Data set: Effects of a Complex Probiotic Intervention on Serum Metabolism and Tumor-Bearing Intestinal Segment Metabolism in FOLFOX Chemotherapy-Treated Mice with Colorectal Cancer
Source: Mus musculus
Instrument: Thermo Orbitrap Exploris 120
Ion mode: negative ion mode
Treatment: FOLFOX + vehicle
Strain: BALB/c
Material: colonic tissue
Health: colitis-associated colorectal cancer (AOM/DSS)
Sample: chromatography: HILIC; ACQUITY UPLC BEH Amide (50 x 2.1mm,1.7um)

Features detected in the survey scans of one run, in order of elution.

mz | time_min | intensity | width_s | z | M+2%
441.239 | 1.44 | 1.9e5 | 9 | - | -
711.337 | 1.44 | 1.9e5 | 3 | - | -
118.969 | 1.44 | 1.7e5 | 24 | - | -
224.054 | 1.44 | 1.7e5 | 7 | - | -
177.905 | 1.44 | 1.4e5 | 7 | - | -
162.995 | 1.44 | 1.2e5 | 3 | - | -
579.388 | 1.45 | 1.6e6 | 5 | 1 | 9
259.042 | 1.45 | 5.9e5 | 5 | - | -
210.043 | 1.45 | 3.0e5 | 4 | - | -
256.019 | 1.45 | 2.4e5 | 19 | - | -
210.062 | 1.45 | 1.8e5 | 3 | - | -
412.090 | 1.45 | 1.4e5 | 3 | - | -
686.315 | 1.45 | 1.3e5 | 3 | - | -
197.031 | 1.45 | 1.2e5 | 5 | - | -
164.021 | 1.46 | 1.1e6 | 4 | - | -
114.030 | 1.46 | 9.1e5 | 6 | - | -
135.920 | 1.46 | 8.3e5 | 17 | - | -
188.035 | 1.46 | 6.9e5 | 5 | - | -
129.055 | 1.46 | 6.0e5 | 24 | - | -
245.012 | 1.46 | 4.0e5 | 5 | - | -
357.996 | 1.46 | 3.9e5 | 5 | - | -
416.210 | 1.46 | 3.8e5 | 7 | - | -
103.030 | 1.46 | 3.3e5 | 10 | - | -
140.010 | 1.46 | 2.8e5 | 6 | - | -
351.056 | 1.46 | 2.2e5 | 3 | - | -
144.045 | 1.46 | 2.0e5 | 5 | - | -
568.210 | 1.46 | 1.6e5 | 3 | - | -
220.031 | 1.47 | 8.6e5 | 5 | - | -
339.057 | 1.47 | 7.8e5 | 5 | 1 | -
97.004 | 1.47 | 7.8e5 | 6 | - | -
98.020 | 1.47 | 5.2e5 | 11 | - | -
214.995 | 1.47 | 4.2e5 | 5 | - | -
158.033 | 1.47 | 4.2e5 | 5 | - | -
816.574 | 1.47 | 3.1e5 | 17 | - | -
373.971 | 1.47 | 2.8e5 | 6 | - | -
117.928 | 1.47 | 2.3e5 | 19 | - | -
242.014 | 1.47 | 2.1e5 | 7 | - | -
337.061 | 1.47 | 2.0e5 | 3 | - | -
171.888 | 1.47 | 1.9e5 | 7 | - | -
385.015 | 1.47 | 1.6e5 | 5 | - | -
